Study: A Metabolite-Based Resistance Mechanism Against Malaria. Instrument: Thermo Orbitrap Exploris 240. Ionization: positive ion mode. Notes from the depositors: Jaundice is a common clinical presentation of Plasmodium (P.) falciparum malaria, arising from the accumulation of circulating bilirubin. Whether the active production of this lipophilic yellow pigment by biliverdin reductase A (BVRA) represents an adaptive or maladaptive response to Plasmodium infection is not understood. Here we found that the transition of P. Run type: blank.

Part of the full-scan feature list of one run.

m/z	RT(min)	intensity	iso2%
157.1332	4.61	1.1e4	-
197.1283	4.61	1.1e4	-
329.0046	4.62	1.5e4	-
185.1281	4.62	1.4e4	-
189.0520	4.62	1.1e4	-
229.2715	4.62	1.1e4	-
128.1068	4.62	1.0e4	-
188.9573	4.64	1.2e4	-
203.9935	4.64	1.1e4	-
332.3201	4.65	2.2e4	-
125.0970	4.65	1.5e4	-
342.2115	4.65	1.3e4	-
210.1109	4.67	1.9e4	-
330.2634	4.67	1.8e4	-
312.3256	4.67	1.5e4	-
113.0707	4.67	1.3e4	-
702.5347	4.67	1.3e4	-
192.9759	4.67	1.3e4	-
255.1587	4.67	1.0e4	-
172.0998	4.68	2.5e4	-
161.1282	4.68	1.6e4	-
101.0595	4.68	1.1e4	-
546.3732	4.70	1.6e4	-
187.9839	4.70	1.5e4	-
265.0002	4.70	1.2e4	-
224.1277	4.70	1.1e4	-
101.1071	4.70	1.0e4	-
158.1173	4.71	1.4e4	-
207.1587	4.71	1.4e4	-
263.0811	4.71	1.3e4	-
141.1132	4.71	1.3e4	-
502.8488	4.71	1.2e4	-
343.3312	4.71	1.2e4	-
445.2883	4.71	1.0e4	-
351.2120	4.73	1.3e4	-
225.1594	4.73	1.3e4	-
258.1695	4.73	1.3e4	-
183.1124	4.73	1.0e4	-
206.1383	4.73	9.9e3	-
172.1097	4.74	7.1e4	-
412.2898	4.74	1.2e4	-
453.3243	4.74	1.2e4	-
528.4095	4.74	1.1e4	-
294.1906	4.74	1.1e4	-
382.2429	4.74	9.9e3	-
102.0547	4.76	1.1e4	-
324.2012	4.76	1.0e4	-
125.0971	4.77	2.0e4	-
306.0267	4.77	1.6e4	-
201.1594	4.77	1.2e4	-
372.2851	4.77	1.1e4	-
182.1285	4.77	9.7e3	-
384.7714	4.79	1.8e4	-
363.2121	4.79	1.1e4	-
152.0703	4.81	2.0e4	-
206.0664	4.81	1.6e4	-
211.1437	4.81	1.5e4	-
686.1997	4.81	1.3e4	-
172.1010	4.82	4.5e4	-
182.9808	4.82	1.2e4	-
342.2475	4.82	1.1e4	-
652.4104	4.82	1.0e4	-
264.0024	4.84	1.9e4	-
276.0265	4.84	1.8e4	-
216.0699	4.84	1.8e4	-
231.0835	4.84	1.6e4	-
328.1960	4.84	1.2e4	-
362.2168	4.84	1.0e4	-
210.1347	4.85	2.2e4	-
270.1543	4.85	2.0e4	-
315.0577	4.85	2.0e4	-
296.1699	4.85	1.3e4	-
437.0802	4.85	1.3e4	-
332.2063	4.85	1.2e4	-
343.2949	4.85	1.2e4	-
291.2525	4.85	1.2e4	-
435.1012	4.85	1.1e4	-
172.1014	4.87	5.4e4	-
166.0860	4.87	4.3e4	-
375.3041	4.87	4.3e4	-
173.1031	4.87	3.3e4	-
125.0972	4.87	2.8e4	-
232.0438	4.87	2.0e4	-
396.3313	4.87	1.6e4	-
286.9821	4.87	1.6e4	-
401.1199	4.87	1.2e4	-
832.2386	4.87	1.2e4	-
296.2062	4.87	1.2e4	-
302.9560	4.87	1.1e4	-
297.0108	4.87	1.1e4	-
585.4755	4.87	1.1e4	-
305.0288	4.87	1.0e4	-
299.2688	4.87	9.8e3	-
311.2089	4.87	9.7e3	-
284.3307	4.87	9.7e3	-
184.1441	4.88	3.5e4	-
399.1246	4.88	2.4e4	-
421.1065	4.88	2.1e4	-
314.2168	4.88	1.5e4	-
688.5189	4.88	1.2e4	-
274.0312	4.90	4.5e4	-
198.1597	4.90	3.5e4	-
212.1060	4.90	3.0e4	-
337.3136	4.90	2.2e4	-
183.0778	4.90	1.3e4	-
190.9570	4.90	1.3e4	-
672.5239	4.90	1.1e4	-
328.0088	4.90	1.1e4	-
202.1434	4.90	1.0e4	-
125.0973	4.91	3.5e4	-
501.3622	4.91	2.4e4	-
403.2908	4.91	2.2e4	-
196.1059	4.91	2.0e4	-
170.1285	4.91	1.7e4	-
440.3574	4.91	1.6e4	-
420.2697	4.91	1.6e4	-
258.1695	4.91	1.2e4	-
399.2496	4.91	1.2e4	-
186.1121	4.91	1.1e4	-
283.2739	4.91	1.1e4	-
155.0796	4.93	4.3e4	-
275.0290	4.93	3.2e4	-
148.0966	4.93	2.7e4	-
155.1064	4.93	2.4e4	-
354.3109	4.93	1.7e4	-
366.1373	4.93	1.3e4	-
364.2325	4.93	1.2e4	-
107.0894	4.93	1.2e4	-
268.1750	4.93	1.2e4	-
236.1642	4.93	1.0e4	-
77.0425	4.93	1.0e4	-
137.0690	4.94	1.8e4	-
387.2959	4.94	1.5e4	-
346.2218	4.94	1.4e4	-
204.1128	4.94	1.3e4	-
617.1787	4.94	1.2e4	-
269.2583	4.94	1.2e4	-
185.1281	4.94	1.2e4	-
169.0969	4.94	1.1e4	-
232.1652	4.94	1.0e4	-
223.2165	4.94	1.0e4	-
228.1591	4.94	9.8e3	-
156.1128	4.96	2.7e4	-
502.8487	4.96	1.3e4	-
255.1588	4.96	1.2e4	-
183.1004	4.96	1.2e4	-
126.0547	4.96	1.1e4	-
103.1308	4.96	1.1e4	-
102.0547	4.96	1.1e4	-
708.4928	4.97	6.0e4	-
394.3457	4.97	1.4e4	-
196.1441	4.97	1.2e4	-
213.1594	4.97	1.2e4	-
331.1177	4.99	3.9e4	-
358.3058	4.99	1.2e4	-
204.1227	5.00	3.3e4	-
430.3631	5.00	1.9e4	-
253.1278	5.00	1.8e4	-
356.2637	5.00	1.2e4	-
332.3177	5.02	2.1e4	-
498.3992	5.02	1.4e4	-
215.1750	5.02	1.1e4	-
284.9607	5.02	1.0e4	-
91.0945	5.03	9.9e3	-
342.3108	5.05	3.4e4	-
408.3312	5.05	1.2e4	-
295.0212	5.05	1.2e4	-
342.2115	5.05	1.1e4	-
300.2276	5.07	1.2e4	-
151.0350	5.07	9.9e3	-
135.0802	5.08	1.1e4	-
312.3256	5.08	1.0e4	-
273.0395	5.10	1.9e4	-
224.1277	5.10	1.1e4	-
376.3245	5.11	1.2e4	-
296.1698	5.11	1.1e4	-
101.1071	5.11	1.1e4	-
484.3835	5.11	1.0e4	-
359.2171	5.11	9.8e3	-
173.1281	5.13	1.8e4	-
468.3752	5.13	1.8e4	-
272.0415	5.13	1.7e4	-
345.1332	5.13	1.7e4	-
91.1066	5.13	1.5e4	-
426.2691	5.13	1.1e4	-
243.0393	5.13	1.1e4	-
187.9809	5.13	1.0e4	-
282.0703	5.14	3.6e4	-
241.0439	5.14	2.1e4	-
269.2583	5.14	1.2e4	-
279.9976	5.14	1.2e4	-
132.0653	5.14	1.0e4	-
284.0658	5.16	1.3e4	-
197.1282	5.16	1.2e4	-
396.3579	5.17	1.6e4	-
183.1124	5.17	1.1e4	-
192.1016	5.17	9.9e3	-
103.0863	5.19	1.3e4	-
568.3862	5.19	1.0e4	-
163.1326	5.19	1.0e4	-
273.1668	5.19	9.8e3	-
214.1434	5.20	1.4e4	-
312.2527	5.20	1.1e4	-
284.3307	5.22	1.3e4	-
183.0778	5.22	1.3e4	-
332.2064	5.22	1.1e4	-
502.8486	5.22	1.1e4	-
249.2056	5.22	9.8e3	-
332.3181	5.23	2.2e4	-
421.3345	5.26	9.8e3	-
81.0445	5.28	1.2e4	-
401.2614	5.28	1.1e4	-
260.1259	5.28	1.1e4	-
446.2588	5.28	1.1e4	-
393.3383	5.30	4.4e4	-
215.9829	5.30	1.4e4	-
299.1821	5.30	9.8e3	-
248.1430	5.34	1.3e4	-
332.3174	5.37	2.1e4	-
96.9215	5.37	1.5e4	-
234.2212	5.37	1.4e4	-
398.2741	5.37	1.2e4	-
311.2090	5.37	1.2e4	-
314.2168	5.37	1.2e4	-
312.3256	5.37	1.0e4	-
243.1825	5.39	1.1e4	-
274.1645	5.39	1.0e4	-
77.0425	5.39	1.0e4	-
399.2497	5.40	1.2e4	-
236.1640	5.42	1.0e4	-
157.1696	5.42	1.0e4	-
190.9570	5.43	1.2e4	-
194.8544	5.43	1.1e4	-
152.1067	5.43	1.0e4	-
144.1016	5.45	3.5e4	-
546.3732	5.45	1.3e4	-
255.2062	5.45	1.0e4	-
438.3417	5.47	9.7e3	-
243.2790	5.48	3.1e4	-
296.2062	5.48	1.1e4	-
357.2390	5.50	1.2e4	-
284.3307	5.50	1.2e4	-
327.2008	5.51	1.2e4	-
171.1206	5.51	1.1e4	-
223.2164	5.51	1.0e4	-
101.0594	5.51	1.0e4	-
139.9144	5.53	1.7e4	-
245.1856	5.53	1.5e4	-
194.9747	5.53	1.3e4	-
382.2427	5.53	1.0e4	-
103.1308	5.53	9.9e3	-
73.0759	5.54	3.6e4	-
139.1150	5.54	2.4e4	-
332.3182	5.54	1.9e4	-
389.3197	5.54	1.6e4	-
116.0816	5.54	1.1e4	-
141.1132	5.54	1.1e4	-
272.2329	5.56	3.9e4	-
351.2120	5.56	1.2e4	-
201.1594	5.56	1.1e4	-
387.2959	5.56	1.0e4	-
91.1066	5.57	1.8e4	-
284.0658	5.57	1.4e4	-
403.2908	5.57	1.3e4	-
243.2063	5.57	1.2e4	-
74.0865	5.59	1.5e4	-
601.4705	5.59	1.1e4	-
343.9012	5.59	1.1e4	-
368.2192	5.60	3.7e4	-
138.1218	5.60	2.8e4	-
282.0702	5.60	2.4e4	-
356.3265	5.60	1.4e4	-
272.0416	5.60	1.4e4	-
229.2715	5.60	1.1e4	-
721.5053	5.62	3.8e4	-
241.0439	5.62	2.7e4	-
279.9974	5.62	1.9e4	-
141.1230	5.62	1.4e4	-
243.0392	5.62	1.0e4	-
255.1951	5.62	1.0e4	-
388.3163	5.63	7.5e4	-
709.4961	5.63	1.4e4	-
232.1652	5.63	1.0e4	-
266.1512	5.63	1.0e4	-
327.9272	5.63	9.9e3	-
213.1594	5.63	9.6e3	-
112.8955	5.65	2.5e4	-
291.0836	5.65	1.6e4	-
278.9996	5.65	1.4e4	-
169.0968	5.65	1.2e4	-
477.3091	5.65	1.1e4	-
286.2484	5.65	1.1e4	-
396.3312	5.66	1.2e4	-
568.3861	5.68	1.0e4	-
161.1282	5.70	1.3e4	-
178.0352	5.70	1.0e4	-
184.1329	5.70	9.7e3	-
271.8526	5.77	1.1e4	-
207.1587	5.82	1.1e4	-
332.3202	5.84	2.1e4	-
266.1512	5.84	1.1e4	-
304.2885	5.84	1.0e4	-
197.1282	5.84	9.6e3	-
348.3252	5.85	1.2e4	-
332.3178	5.87	1.9e4	-
315.1562	5.87	1.3e4	-
425.2867	5.87	1.0e4	-
76.0755	5.88	4.5e4	-
299.1822	5.88	1.2e4	-
356.2638	5.88	1.1e4	-
260.1259	5.91	1.2e4	-
304.1750	5.91	1.1e4	-
270.8548	5.91	1.0e4	-
189.0520	5.93	3.2e4	-
210.0887	5.93	1.1e4	-
231.0988	5.93	1.0e4	-
291.2524	5.93	9.8e3	-
222.1121	5.94	1.5e4	-
340.2323	5.96	1.1e4	-
183.1124	5.96	1.0e4	-
326.8796	5.97	1.2e4	-
165.1312	5.97	1.1e4	-
366.8194	5.97	1.1e4	-
230.1746	5.97	1.1e4	-
296.1699	5.97	1.0e4	-
377.8459	5.99	1.6e4	-
314.8538	5.99	1.1e4	-
184.1330	5.99	1.0e4	-
323.8847	6.01	2.7e4	-
139.0499	6.01	2.6e4	-
416.3727	6.01	1.1e4	-
367.8172	6.04	1.0e4	-
438.3418	6.05	1.0e4	-
157.1696	6.05	1.0e4	-
215.9829	6.07	1.7e4	-
269.2583	6.08	9.8e3	-
207.1587	6.11	1.1e4	-
156.0748	6.13	1.9e4	-
286.9217	6.19	1.1e4	-
61.0588	6.21	6.5e4	-
390.3151	6.21	2.4e4	-
157.0712	6.21	1.5e4	-
462.3529	6.21	1.0e4	-
158.0676	6.22	6.9e4	-
61.0525	6.22	6.2e4	-
257.9969	6.22	5.2e4	-
254.0158	6.22	5.1e4	-
722.5023	6.22	2.2e4	-
296.9505	6.22	2.0e4	-
286.2485	6.22	1.1e4	-
223.2165	6.22	1.0e4	-
155.0685	6.24	7.0e4	-
109.0631	6.24	6.0e4	-
155.0748	6.24	3.4e4	-
287.2437	6.24	3.1e4	-
120.1016	6.24	2.4e4	-
253.0180	6.24	2.2e4	-
295.9527	6.24	1.7e4	-
401.9463	6.24	1.7e4	-
357.3218	6.24	1.6e4	-
247.9681	6.24	1.5e4	-
226.1216	6.24	1.4e4	-
183.1488	6.24	1.3e4	-
255.0135	6.24	1.1e4	-
365.1565	6.24	1.1e4	-
185.1281	6.24	1.0e4	-
445.3743	6.24	1.0e4	-
259.9924	6.25	2.3e4	-
248.9659	6.25	1.8e4	-
402.9439	6.25	1.6e4	-
227.1169	6.25	1.6e4	-
367.0561	6.25	1.3e4	-
258.9947	6.27	2.5e4	-
60.0563	6.27	1.0e4	-
280.9767	6.28	1.6e4	-
216.0095	6.28	1.2e4	-
440.3574	6.28	1.1e4	-
163.9647	6.28	9.8e3	-
182.9807	6.28	9.7e3	-
268.1751	6.28	9.6e3	-
477.3090	6.30	1.2e4	-
709.5136	6.30	1.1e4	-
352.2323	6.30	1.0e4	-
208.1328	6.31	2.5e4	-
314.2168	6.33	1.4e4	-
447.3421	6.34	1.2e4	-
212.1641	6.34	1.1e4	-
177.1129	6.36	1.2e4	-
225.1593	6.36	1.2e4	-
376.8481	6.36	1.1e4	-
325.8807	6.37	1.6e4	-
652.4100	6.37	9.9e3	-
334.9113	6.39	6.7e4	-
146.1173	6.39	2.4e4	-
230.2474	6.39	1.0e4	-
702.5346	6.39	9.7e3	-
307.8893	6.41	1.8e4	-
176.9517	6.41	1.5e4	-
293.8846	6.41	1.5e4	-
326.8794	6.41	1.1e4	-
